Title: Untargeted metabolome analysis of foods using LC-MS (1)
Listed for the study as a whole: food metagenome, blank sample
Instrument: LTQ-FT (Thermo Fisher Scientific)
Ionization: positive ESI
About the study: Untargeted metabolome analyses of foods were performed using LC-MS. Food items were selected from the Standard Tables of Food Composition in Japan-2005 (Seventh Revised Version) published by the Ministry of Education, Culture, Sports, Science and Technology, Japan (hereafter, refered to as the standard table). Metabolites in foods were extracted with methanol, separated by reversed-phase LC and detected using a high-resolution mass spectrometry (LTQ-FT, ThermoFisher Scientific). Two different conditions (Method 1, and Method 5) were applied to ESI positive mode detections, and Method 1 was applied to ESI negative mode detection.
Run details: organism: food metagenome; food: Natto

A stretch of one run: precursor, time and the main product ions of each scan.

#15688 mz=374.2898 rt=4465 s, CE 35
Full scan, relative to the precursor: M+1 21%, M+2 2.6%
357.2683 (100)

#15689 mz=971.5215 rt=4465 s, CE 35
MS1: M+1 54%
667.7507 (100), 938.6181 (79), 854.9483 (48), 750.5668 (39), 802.3417 (31), 720.3568 (28), 812.2382 (21)

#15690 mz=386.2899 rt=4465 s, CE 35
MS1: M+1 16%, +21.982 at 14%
368.2828 (100)

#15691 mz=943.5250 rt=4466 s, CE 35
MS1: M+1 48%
926.0300 (100), 852.2946 (57), 764.9040 (57), 571.4974 (31), 773.6134 (29), 779.7651 (28), 735.4705 (27), 530.3976 (27), 650.0683 (24), 868.4940 (24), 514.5026 (24), 831.8168 (23), 618.2235 (22), 870.0964 (21), 391.4119 (21), 862.7344 (21), 727.2560 (20), 635.1941 (17), 682.1797 (17), 708.1592 (17), 715.3652 (16), 703.5508 (15), 607.0839 (14), 926.7844 (12), 276.1937 (12), 842.1183 (12), 497.2860 (12), 797.1109 (11), 799.5741 (11), 685.3026 (10), 699.3622 (9), 409.1796 (9), 617.2038 (9), 812.7545 (9), 397.3721 (9), 815.8091 (9)

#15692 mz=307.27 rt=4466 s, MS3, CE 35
94.9886 (100), 245.3332 (94), 108.9147 (67), 151.1279 (60), 163.0939 (60), 289.2444 (57), 187.1658 (52), 209.2501 (49), 165.1416 (48), 265.2964 (47), 159.1274 (46), 147.2025 (42), 149.0610 (41), 119.1301 (40), 195.2460 (36), 123.0067 (34), 135.0816 (32), 181.2307 (29), 191.2015 (26), 193.3145 (26), 201.3183 (23), 167.0812 (23), 179.1037 (22), 91.0454 (20), 136.8362 (18), 279.0715 (18), 203.0224 (17), 237.0701 (16), 153.0544 (16), 139.0382 (16), 177.1910 (16), 252.4448 (14), 92.8508 (14), 133.1023 (14), 97.0110 (14), 120.9825 (13)

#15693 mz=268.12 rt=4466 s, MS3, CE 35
212.1359 (100), 252.1296 (10), 183.9172 (2)

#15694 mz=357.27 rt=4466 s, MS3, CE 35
339.3940 (100), 105.8598 (20), 311.3041 (11), 106.9530 (10), 321.2593 (6), 234.3805 (5), 340.5158 (3), 138.3018 (3), 252.0777 (2), 273.2703 (2), 237.3587 (2)

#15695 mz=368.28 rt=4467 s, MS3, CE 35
350.4057 (100), 332.3711 (51), 322.3069 (32), 120.0454 (31), 165.0622 (13), 258.4527 (12), 142.1263 (7), 105.8496 (6), 235.3743 (6), 175.1638 (5), 135.1931 (5), 245.2114 (4)

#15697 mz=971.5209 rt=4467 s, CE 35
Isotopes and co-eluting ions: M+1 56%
934.6566 (100), 956.3749 (84), 920.8696 (83), 841.7534 (77), 432.8324 (52), 935.3361 (50), 876.5350 (49), 902.3398 (47), 882.6236 (47), 927.1672 (45), 749.8570 (38), 759.6620 (34), 808.6622 (32), 952.2785 (30), 954.4983 (28), 953.1258 (27), 678.3306 (24), 825.3040 (24), 675.6525 (22), 730.0692 (21), 630.5609 (21), 839.5220 (20), 679.9747 (20), 522.3801 (20), 884.4330 (19), 929.3385 (19), 738.4113 (17), 693.5624 (16), 692.2065 (16), 783.6270 (16), 905.9482 (16), 868.0911 (15), 498.2077 (15), 789.8873 (14), 343.8470 (13), 667.6995 (13)

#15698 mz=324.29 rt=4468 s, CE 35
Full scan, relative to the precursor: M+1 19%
307.2847 (100), 268.1811 (46), 306.3427 (5), 245.2726 (3), 212.1934 (2), 263.3111 (2)

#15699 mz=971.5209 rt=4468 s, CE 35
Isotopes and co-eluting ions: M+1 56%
915.5103 (100), 907.5678 (99), 953.4156 (95), 888.7463 (79), 954.4360 (70), 936.1331 (67), 963.2680 (60), 750.3743 (50), 662.4984 (48), 572.3154 (43), 940.9322 (43), 899.4910 (40), 830.9522 (38), 825.3735 (38), 610.2647 (34), 813.7108 (32), 900.9300 (32), 938.9050 (30), 826.3613 (29), 491.3936 (27), 645.2031 (26), 917.8745 (26), 770.7605 (26), 579.9949 (26), 945.4238 (24), 903.5709 (24), 874.9354 (24), 772.8892 (24), 910.1827 (23), 929.7870 (22), 816.6017 (21), 791.9362 (21), 615.3477 (21), 800.4329 (19), 726.3599 (19), 905.8293 (18)

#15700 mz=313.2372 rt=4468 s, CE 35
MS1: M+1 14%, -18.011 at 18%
295.1259 (100), 277.2906 (30), 227.1189 (6), 188.1607 (5), 125.9761 (4), 259.2578 (3), 304.1760 (3), 285.2343 (2), 267.1365 (2)
